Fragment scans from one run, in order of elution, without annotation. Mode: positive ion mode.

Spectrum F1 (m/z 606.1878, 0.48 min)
LOW [below 10%]: m/z 128.0449,141.0191,159.0289,350.1100,131.0342,127.0843,113.0211,154.0628,148.0621,112.0499,85.0290,159.0043,241.0825
MID [10-30%]: m/z 349.1058,126.0791,173.0748
HIGH [above 30% of base peak]: m/z 172.0717,348.1031

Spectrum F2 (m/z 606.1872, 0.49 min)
LOW [below 10%]: m/z 159.0284,141.0184,173.0738,217.1189,113.0253,126.0525,131.0316,127.0852,350.1092,85.0278,101.0213,197.0864,217.0975
MID [10-30%]: m/z 349.1053,126.0790,128.0441
HIGH [above 30% of base peak]: m/z 172.0717,348.1035

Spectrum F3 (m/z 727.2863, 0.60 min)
MID [10-30%]: m/z 167.0342,197.0437,196.0618,300.1541,318.1660,218.1191,179.0352,215.0571,121.0280,256.0803,275.0951,272.1265,507.2428
HIGH [above 30% of base peak]: m/z 274.0918,217.1177,292.1030,506.2457,204.0873

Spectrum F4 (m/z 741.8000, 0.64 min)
MID [10-30%]: m/z 197.0430,228.1341,292.1030,214.0717,204.0874,167.0338,126.0563,189.0874,200.1402,186.0754,308.1442,517.2594,171.0773,534.2358,179.0348,196.0612
HIGH [above 30% of base peak]: m/z 274.0914,535.2708

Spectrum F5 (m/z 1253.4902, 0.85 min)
MID [10-30%]: m/z 186.0788,657.2336,138.0492,509.2413,366.1392,288.1512,348.1040,658.2404,205.0916,172.0697,126.0578,1253.4739
HIGH [above 30% of base peak]: m/z 204.0868,274.0919,292.1042,306.1662,495.1853,168.0657

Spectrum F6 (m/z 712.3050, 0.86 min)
MID [10-30%]: m/z 167.0337,138.0543,204.0873,680.3629,259.1416,215.0555,256.0868,121.0278,196.0609,275.0967,186.0766,179.0351,151.0412
HIGH [above 30% of base peak]: m/z 274.0925,679.3610,476.2820,197.0448,292.1028

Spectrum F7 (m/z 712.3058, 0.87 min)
MID [10-30%]: m/z 680.3627,204.0877,275.0961,121.0280,186.0759,179.0341,232.0821,256.0815,478.2477,138.0551,196.0609,168.0659
HIGH [above 30% of base peak]: m/z 274.0925,679.3616,476.2822,197.0448,167.0339,292.1035

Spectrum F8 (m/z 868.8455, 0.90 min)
MID [10-30%]: m/z 573.2508,204.0871,789.3603,555.2407,292.1022,217.1190,167.0326,256.0786,197.0442,215.0574,574.2488,232.0848,214.0734,603.2943,186.0765,387.1857,168.0656
HIGH [above 30% of base peak]: m/z 274.0932

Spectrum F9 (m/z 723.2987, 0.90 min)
MID [10-30%]: m/z 217.1173,186.0757,168.0647,387.1900,238.0687,138.0552,199.1050,573.2505,199.0739,103.0363
HIGH [above 30% of base peak]: m/z 274.0940,167.0359,204.0870,121.0272,369.1785,126.0543,603.2991,197.0455

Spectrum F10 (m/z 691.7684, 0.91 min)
LOW [below 10%]: m/z 217.1186
MID [10-30%]: m/z 186.0756,167.0343,204.0856,197.0459,126.0523,179.0337,292.1040,275.0926,219.1342,201.1240,256.0816,121.0269,435.2059,215.0546,144.0653,138.0533
HIGH [above 30% of base peak]: m/z 274.0923

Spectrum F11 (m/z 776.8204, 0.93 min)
MID [10-30%]: m/z 204.0875,292.1024,167.0351,179.0351,197.0443,256.0799,498.2547,399.1838,138.0559,232.0856,214.0720,186.0764,516.2640,417.1993,480.2433,488.2705
HIGH [above 30% of base peak]: m/z 274.0924,605.3140

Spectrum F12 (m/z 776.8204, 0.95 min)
MID [10-30%]: m/z 197.0447,399.1873,179.0353,204.0845,516.2620,605.3104,606.3159,215.0567,167.0334,417.2015,186.0767,275.0959,517.2777,232.0811,189.1226,196.0632
HIGH [above 30% of base peak]: m/z 274.0923,292.1032

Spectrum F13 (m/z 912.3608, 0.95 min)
LOW [below 10%]: m/z 214.0715,217.1122,387.1853
MID [10-30%]: m/z 204.0857,660.2783,167.0330,197.0447,603.2981,877.3929,121.0277,642.2693,275.0953,661.2908,186.0759,293.1058
HIGH [above 30% of base peak]: m/z 274.0923,292.1000,876.3951

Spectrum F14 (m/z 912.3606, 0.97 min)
LOW [below 10%]: m/z 217.1209,215.0580,603.3003,179.0354,256.0826,186.0744,624.2665,121.0283
MID [10-30%]: m/z 876.3933,660.2802,292.1029,204.0864,167.0332,642.2684,197.0454,275.0960,877.4002
HIGH [above 30% of base peak]: m/z 274.0930

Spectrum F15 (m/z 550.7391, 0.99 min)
MID [10-30%]: m/z 138.0535,197.0406,167.0317,121.0289,204.0855,186.0756,184.1059,232.0840,212.1039,185.0884,230.1138,257.0818,292.1032,127.0419
HIGH [above 30% of base peak]: m/z 215.1391,274.0906,216.1456,126.0533

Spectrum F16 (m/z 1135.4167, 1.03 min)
LOW [below 10%]: m/z 121.0298,857.3085
MID [10-30%]: m/z 138.0544,275.0955,186.0770,528.1898,197.0460,205.0897,1077.4073,293.1053,658.2368,167.0336
HIGH [above 30% of base peak]: m/z 274.0925,204.0877,292.1028,366.1408,657.2374,168.0656

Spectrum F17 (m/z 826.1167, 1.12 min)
LOW [below 10%]: m/z 189.0748,204.0830,159.0941,624.0457,168.0662,415.9721,540.0006,206.1041,138.0570,357.1777,147.0703,132.0788,146.0597,432.1683
MID [10-30%]: m/z 623.0281,205.0975
HIGH [above 30% of base peak]: m/z 622.0276,188.0711

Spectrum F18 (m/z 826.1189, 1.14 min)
LOW [below 10%]: m/z 146.0600,540.0043,138.0551,188.7872,621.8557,204.0860,469.6639,787.9257,187.9454,619.2885,314.0956,704.1518,147.0607
MID [10-30%]: m/z 623.0364,189.0722,205.0975
HIGH [above 30% of base peak]: m/z 622.0283,188.0706

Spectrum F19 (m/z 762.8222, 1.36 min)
MID [10-30%]: m/z 307.1198,460.2354,324.1398,168.0678,197.0473,186.0738,167.0355,214.0714,232.0825,166.0498,238.0731,442.2328,275.0953
HIGH [above 30% of base peak]: m/z 274.0922,292.1034,577.3187,171.0822,204.0892

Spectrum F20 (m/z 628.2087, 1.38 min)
MID [10-30%]: m/z 189.0655,279.1158,325.1430,261.1045,262.0883,196.0602,368.1241,106.0640,250.0849,197.0484,209.0887,308.1123,306.1241
HIGH [above 30% of base peak]: m/z 324.1361,307.1115,174.0594,160.0416,175.0864

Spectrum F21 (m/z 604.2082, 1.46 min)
MID [10-30%]: m/z 174.0577,175.0867,279.1146,147.0923,106.0633,308.1146,261.1047,191.0824,209.0918,134.0573,262.0923,128.0532,325.1373,190.0314
HIGH [above 30% of base peak]: m/z 324.1386,307.1100,160.0430,189.0722

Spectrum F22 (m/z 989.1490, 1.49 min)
LOW [below 10%]: m/z 151.0860,279.1146,308.1136,209.0916,326.1411,369.1323,289.0996,306.1235
MID [10-30%]: m/z 325.1395,368.1280,175.0883,174.0585,106.0650,160.0429,189.0703,191.0840
HIGH [above 30% of base peak]: m/z 324.1374,307.1114

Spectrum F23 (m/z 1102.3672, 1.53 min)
LOW [below 10%]: m/z 326.1370,209.0943,175.0851,151.0890,370.1269,308.1148,191.0856,279.1132,160.0425,138.0537,174.0568,261.1058,204.0853
MID [10-30%]: m/z 307.1107,369.1296,325.1399
HIGH [above 30% of base peak]: m/z 324.1376,368.1272

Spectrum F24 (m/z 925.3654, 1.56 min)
MID [10-30%]: m/z 368.1267,292.1025,325.1398,175.0874,657.2312,535.2761,495.1820,174.0605,186.0745,209.0939,189.0885,191.0861,151.0871
HIGH [above 30% of base peak]: m/z 324.1373,534.2748,274.0924,204.0862,307.1110

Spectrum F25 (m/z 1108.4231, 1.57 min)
MID [10-30%]: m/z 737.3544,366.1428,495.1791,186.0759,174.0569,369.1305,325.1441,106.0636,535.2825,657.2346,151.0848
HIGH [above 30% of base peak]: m/z 324.1368,368.1257,534.2729,307.1109,292.1038,204.0877,274.0898

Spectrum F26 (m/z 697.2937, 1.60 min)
MID [10-30%]: m/z 167.0335,446.2581,256.0833,228.1356,214.0710,121.0282,275.0952,179.0345,247.1113,196.0610,219.1324,186.0767,366.1384,126.0539
HIGH [above 30% of base peak]: m/z 274.0923,197.0454,292.1017,204.0874

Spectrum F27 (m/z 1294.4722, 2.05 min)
LOW [below 10%]: m/z 499.2890,865.3931,160.0164,337.2540,847.4093,482.2760,478.2574
MID [10-30%]: m/z 498.2875,351.1155,463.2710,481.2794,516.2919,161.0453,191.0797
HIGH [above 30% of base peak]: m/z 350.1164,160.0425,462.2658,480.2784

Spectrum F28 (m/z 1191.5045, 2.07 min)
LOW [below 10%]: m/z 1111.5421,464.2660,1032.5922,1014.5797,482.2780,517.2990,1112.5416,500.2907
MID [10-30%]: m/z 481.2802,499.2901,516.2989,1031.5863,1013.5788,337.2527
HIGH [above 30% of base peak]: m/z 462.2666,480.2772,498.2875,463.2701

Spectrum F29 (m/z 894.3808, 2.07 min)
LOW [below 10%]: m/z 499.2915,464.2671,338.2552,319.2411,126.0218,516.2946,482.2765,208.0620,301.1167,465.2689,500.2873,295.2063
MID [10-30%]: m/z 498.2862,337.2520,481.2796
HIGH [above 30% of base peak]: m/z 462.2668,480.2761,463.2697

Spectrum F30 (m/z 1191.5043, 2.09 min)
LOW [below 10%]: m/z 464.2672,1111.5466,1014.5796,517.3023,1032.5900,1033.5903,1112.5479
MID [10-30%]: m/z 463.2699,516.2966,499.2903,337.2516,1013.5787,1031.5880,482.2770
HIGH [above 30% of base peak]: m/z 480.2765,462.2668,498.2880,481.2802

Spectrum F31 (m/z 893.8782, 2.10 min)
LOW [below 10%]: m/z 319.2435,494.2571,320.2535,126.0203,361.1397
MID [10-30%]: m/z 337.2488,498.2889,476.2461,481.2746,464.2625,482.2723,351.2313,338.2572,208.0627,301.1128
HIGH [above 30% of base peak]: m/z 462.2655,480.2771,463.2678

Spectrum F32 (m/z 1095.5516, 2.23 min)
LOW [below 10%]: m/z 464.2744,997.5802,482.2803,319.2410,1015.5928,517.3005,465.2857,500.2831,338.2564,998.5839
MID [10-30%]: m/z 463.2699,481.2801,337.2523,516.2990,499.2901
HIGH [above 30% of base peak]: m/z 462.2664,480.2779,498.2867

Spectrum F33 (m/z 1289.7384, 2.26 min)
LOW [below 10%]: m/z 1033.5923,517.3005,338.2533,1034.5896,500.2876,538.2819
MID [10-30%]: m/z 481.2796,499.2888,464.2665,337.2534,482.2784
HIGH [above 30% of base peak]: m/z 462.2664,480.2757,498.2875,1031.5880,516.2975,463.2693,1032.5908

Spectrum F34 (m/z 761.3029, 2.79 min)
LOW [below 10%]: m/z 241.1335,457.1627,301.1443,458.1670,477.1732,238.0903,254.2511,185.0772,255.2011,237.1878,159.0164,286.1053,242.1443
MID [10-30%]: m/z 300.1418,476.1730
HIGH [above 30% of base peak]: m/z 299.1397,475.1694,184.0725

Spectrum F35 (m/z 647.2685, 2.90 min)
LOW [below 10%]: m/z 286.1324,205.0972,190.0865,285.1211,327.1310,413.1686,115.0396,207.1111,329.1424,455.3204,301.1474
MID [10-30%]: m/z 300.1418,441.1652,443.1779,255.1148,301.1179
HIGH [above 30% of base peak]: m/z 299.1392,647.2666

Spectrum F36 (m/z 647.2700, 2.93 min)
MID [10-30%]: m/z 300.1410,487.2837,149.0942,409.3234,647.2722,327.1343,335.2233,613.3298,317.2162,173.1331,190.0892,286.2500,255.1166,313.1544,443.1800
HIGH [above 30% of base peak]: m/z 299.1388,211.2078,285.2442

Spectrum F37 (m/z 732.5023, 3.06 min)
LOW [below 10%]: m/z 301.2913,283.2820,184.0735,320.3027,270.2759,284.2865,90.0545,252.2682,264.2701,318.3736,119.0836,265.2559,151.0763,149.1310
MID [10-30%]: m/z 319.3030,300.2891,282.2798
HIGH [above 30% of base peak]: m/z 318.3005

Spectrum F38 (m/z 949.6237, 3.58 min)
LOW [below 10%]: m/z 518.3162,459.2468,478.3292,498.3443,519.3309,185.0780,496.2293,460.2484,520.3332,313.2752,479.3250,88.0758,847.3991,86.0966
MID [10-30%]: m/z 497.3409,104.1069
HIGH [above 30% of base peak]: m/z 496.3386,184.0742

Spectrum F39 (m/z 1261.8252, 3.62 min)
MID [10-30%]: m/z 1011.1458,519.3226,1010.6490,1011.6429,496.3360,1014.6553,762.9766,459.2497,1012.1520,1258.8197,105.1096,1258.3051,510.3564,1259.3165,1012.6434
HIGH [above 30% of base peak]: m/z 104.1064,518.3206,1013.6512

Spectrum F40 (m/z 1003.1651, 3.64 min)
LOW [below 10%]: m/z 478.3267,992.6761,460.2501,520.3268,993.6779,498.3455,510.3512,508.3402,599.4394,479.3298
MID [10-30%]: m/z 459.2473,519.3248,991.6690
HIGH [above 30% of base peak]: m/z 496.3394,518.3199,184.0735,104.1065,497.3423

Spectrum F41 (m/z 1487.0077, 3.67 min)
LOW [below 10%]: m/z 459.2431,599.4410,359.2848,521.3325,600.4514,992.6040
MID [10-30%]: m/z 991.6667,519.3267,184.0733,544.3517,991.5743,992.6732,478.3229,994.6776
HIGH [above 30% of base peak]: m/z 496.3422,104.1069,518.3162,497.3430

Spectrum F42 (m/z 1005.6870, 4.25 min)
LOW [below 10%]: m/z 185.0774,526.3785,506.3583,546.3499,482.3257,522.3517,488.2788,465.2374,906.0844,341.3002,86.0837,310.3081,133.1485
MID [10-30%]: m/z 526.2841,104.1052
HIGH [above 30% of base peak]: m/z 184.0737,524.3693,525.3724

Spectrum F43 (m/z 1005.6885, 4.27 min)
LOW [below 10%]: m/z 487.2863,506.3617,526.2911,527.2783,547.3583,341.3086,384.7465,488.2931,758.4750,808.4729,527.3887,548.1639
MID [10-30%]: m/z 525.3746,104.1069,546.3463,526.3856
HIGH [above 30% of base peak]: m/z 524.3708,184.0743

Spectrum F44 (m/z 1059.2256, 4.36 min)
LOW [below 10%]: m/z 506.3615,1048.7343,488.2843,185.0763,526.2915,536.3926,1049.7429,507.3594,526.3738,548.3544
MID [10-30%]: m/z 487.2783,547.3541,1047.7380
HIGH [above 30% of base peak]: m/z 524.3708,546.3536,104.1063,184.0745,525.3735

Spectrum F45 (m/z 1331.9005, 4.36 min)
LOW [below 10%]: m/z 1071.7225,488.2850,1067.7128,538.3859,524.3688,627.4680,810.5734,807.5648,1066.7017,1069.5420,146.9788
MID [10-30%]: m/z 487.2808,1070.7206,548.3568
HIGH [above 30% of base peak]: m/z 546.3518,104.1067,1069.7195,547.3552

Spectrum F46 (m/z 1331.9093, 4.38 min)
LOW [below 10%]: m/z 366.1426,806.5632,87.0825,127.0614,807.5756,1071.6741
MID [10-30%]: m/z 524.3647,1069.7272,1070.7347,548.3650,204.0888,808.5834,184.0763,809.5819
HIGH [above 30% of base peak]: m/z 546.3544,547.3564,487.2797,104.1057

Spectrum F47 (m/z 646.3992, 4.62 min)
LOW [below 10%]: m/z 199.0206,646.3967,471.3701,165.0913,627.3854,166.0935,468.3519,472.3717,163.0011,628.3972,167.0972
HIGH [above 30% of base peak]: m/z 469.3648,470.3667

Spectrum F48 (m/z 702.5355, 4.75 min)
LOW [below 10%]: m/z 177.1129,88.0515,87.0453,265.1595,437.1952,580.0864,175.0960,221.1390,299.1446,487.2085,292.8646,215.0560,503.3137,55.9016
MID [10-30%]: m/z 133.0846,89.0609,339.2893
HIGH [above 30% of base peak]: m/z 184.0746

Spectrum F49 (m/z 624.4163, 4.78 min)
LOW [below 10%]: m/z 477.9892,558.0175,393.9713,166.0953,475.9940,413.9760,455.9859,541.0057,331.9565,415.9724,125.9919,291.9417,353.9589,351.9630,333.9475
MID [10-30%]: m/z 540.0065
HIGH [above 30% of base peak]: m/z 622.0287,165.0914

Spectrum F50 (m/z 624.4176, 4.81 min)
LOW [below 10%]: m/z 477.9881,558.0173,475.9952,166.0943,393.9713,413.9784,455.9874,351.9590,541.0063,331.9565,415.9720,289.9419,457.9828,125.9904,333.9478
MID [10-30%]: m/z 540.0052
HIGH [above 30% of base peak]: m/z 622.0278,165.0915

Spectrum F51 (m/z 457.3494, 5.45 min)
LOW [below 10%]: m/z 293.1412,111.0793,159.1222,101.0610,398.0826,137.0954,347.3453
HIGH [above 30% of base peak]: m/z 457.3502

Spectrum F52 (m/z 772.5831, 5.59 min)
LOW [below 10%]: m/z 586.4840,710.4810,772.5736,769.5700,585.4769,86.0865,274.0964,594.5793,565.5284,264.2695,563.4993,140.0702,770.5630,164.9973,151.9304
MID [10-30%]: m/z 146.9812,185.0780
HIGH [above 30% of base peak]: m/z 184.0735

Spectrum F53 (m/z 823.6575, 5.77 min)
LOW [below 10%]: m/z 443.3506,100.1122,137.1350,462.9993,601.6217,325.0352,380.2484,366.1422,465.3547,821.5279
MID [10-30%]: m/z 424.3212,146.9826,306.9797,305.9826
HIGH [above 30% of base peak]: m/z 423.3236,441.3323,184.0736,442.3321

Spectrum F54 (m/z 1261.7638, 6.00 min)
LOW [below 10%]: m/z 368.1440,554.5071,187.0857,126.0553,555.5028,222.0947,252.2672,96.0320,195.8960
MID [10-30%]: m/z 205.0902,168.0651,144.0663,138.0542,572.5220
HIGH [above 30% of base peak]: m/z 366.1389,204.0868,186.0763,367.1438

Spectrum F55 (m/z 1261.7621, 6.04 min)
LOW [below 10%]: m/z 144.0676,205.0897,572.5267,168.0633,554.5028,573.5322,126.0552,555.5131,187.0787,184.0715,368.1405,206.0891,282.2680
MID [10-30%]: m/z 367.1421,138.0556
HIGH [above 30% of base peak]: m/z 366.1389,204.0880,186.0762

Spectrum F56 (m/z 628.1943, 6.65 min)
MID [10-30%]: m/z 167.0553,373.0796,224.0641,371.1015,356.0690,281.0504,341.0211,300.0642,286.0074,301.0583
HIGH [above 30% of base peak]: m/z 355.0698,223.0636,225.0429,299.0636,359.0279,303.0210,285.0105,357.0716

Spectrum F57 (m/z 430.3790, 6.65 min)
LOW [below 10%]: m/z 163.1140,191.1061,205.1191,137.0951,178.0958,135.0824,151.0804,121.0629,145.1042,149.0964,206.1282,133.1005
MID [10-30%]: m/z 164.0847,430.3805,166.0933,177.0890,136.0899
HIGH [above 30% of base peak]: m/z 165.0912

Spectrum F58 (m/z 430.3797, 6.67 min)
LOW [below 10%]: m/z 177.0922,149.0960,137.0958,109.0997,191.1075,179.1052,177.1234,204.1201,178.0940,219.1342,145.1031
MID [10-30%]: m/z 205.1222,430.3779,166.0950,136.0875,163.1136
HIGH [above 30% of base peak]: m/z 165.0913,164.0838

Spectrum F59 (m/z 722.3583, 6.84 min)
MID [10-30%]: m/z 233.1815,569.3319,125.0026,279.2794,227.1064,311.2126,370.3575,444.7788,607.3849,408.2586,587.2800,621.9938,141.0076,302.1249,344.3272,171.1129
HIGH [above 30% of base peak]: m/z 722.3623,184.0737

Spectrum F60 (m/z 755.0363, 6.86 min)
LOW [below 10%]: m/z 573.4825,117.0891,505.3335,697.4718,679.4760,98.9837,175.1320,185.0739,551.5052,124.9985,157.1014,389.2424,429.2777,571.4644,329.1887,552.4946
MID [10-30%]: m/z 146.9817
HIGH [above 30% of base peak]: m/z 184.0735

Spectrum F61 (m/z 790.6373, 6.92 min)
LOW [below 10%]: m/z 185.0769,611.5801,592.5696,300.2942,788.6202,124.9986,109.1006,264.2692,628.5906,328.3256,629.5925,146.9813,265.2550,95.0880,787.5991
MID [10-30%]: m/z 282.2798,610.5754
HIGH [above 30% of base peak]: m/z 184.0745

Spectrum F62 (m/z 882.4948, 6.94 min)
LOW [below 10%]: m/z 375.9004,880.2455,184.0796,117.0929,626.2501,704.2963,812.6264,104.1063,244.1608,385.2706,880.4904,230.9125,301.9104
MID [10-30%]: m/z 306.9825,882.5004,146.9766,303.9946
HIGH [above 30% of base peak]: m/z 305.9812

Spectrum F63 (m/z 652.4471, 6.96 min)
LOW [below 10%]: m/z 437.3031,636.4138,178.1251,511.3244,217.9396,484.2650,203.0397,258.1890,109.0964,250.2492,172.0059,259.1870,160.0742,160.1513
MID [10-30%]: m/z 436.3022,219.1568
HIGH [above 30% of base peak]: m/z 435.3007,218.1541

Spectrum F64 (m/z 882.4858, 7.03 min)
LOW [below 10%]: m/z 306.9786,573.4828,175.1279,283.0187,287.9919,880.2337,613.4069,756.5480,289.9893,459.2669,812.6163
MID [10-30%]: m/z 285.0071,303.9890,578.5250,246.9130,274.9167,104.1096
HIGH [above 30% of base peak]: m/z 305.9815

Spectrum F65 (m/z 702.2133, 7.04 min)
MID [10-30%]: m/z 371.0987,285.0108,300.0623,167.0552,429.0883,360.0332,266.9995,341.0175,184.0740,297.0843,303.0207
HIGH [above 30% of base peak]: m/z 355.0702,299.0625,223.0643,359.0308,225.0433,356.0701,357.0688

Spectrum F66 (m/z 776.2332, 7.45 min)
MID [10-30%]: m/z 371.1021,429.0883,373.0804,167.0574,225.0445,341.0211,300.0635,285.0087,357.0674,360.0309,301.0560,281.0516,372.1073
HIGH [above 30% of base peak]: m/z 355.0704,299.0627,359.0290,356.0697,223.0645

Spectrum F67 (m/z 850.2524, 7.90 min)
MID [10-30%]: m/z 285.0119,341.0215,430.0927,360.0287,297.0825,357.0656,239.0932,372.1064,361.0249,300.0613
HIGH [above 30% of base peak]: m/z 355.0700,359.0276,371.1019,299.0602,356.0692,429.0913,223.0656,373.0857

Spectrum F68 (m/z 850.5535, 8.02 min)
LOW [below 10%]: m/z 601.5104,577.4636,725.5029,147.9843,500.3095,724.5563,782.4240,226.9542
MID [10-30%]: m/z 577.5167,724.4943,600.5033,164.9943,784.5722
HIGH [above 30% of base peak]: m/z 782.5642,146.9828,723.4941,783.5686,599.5017

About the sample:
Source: Mus musculus
Mass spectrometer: impact
Material: feces
Genotype: ApoE knockout
Dataset: ApoE-Knockout Mice Hypoxia Antibiotics
MassIVE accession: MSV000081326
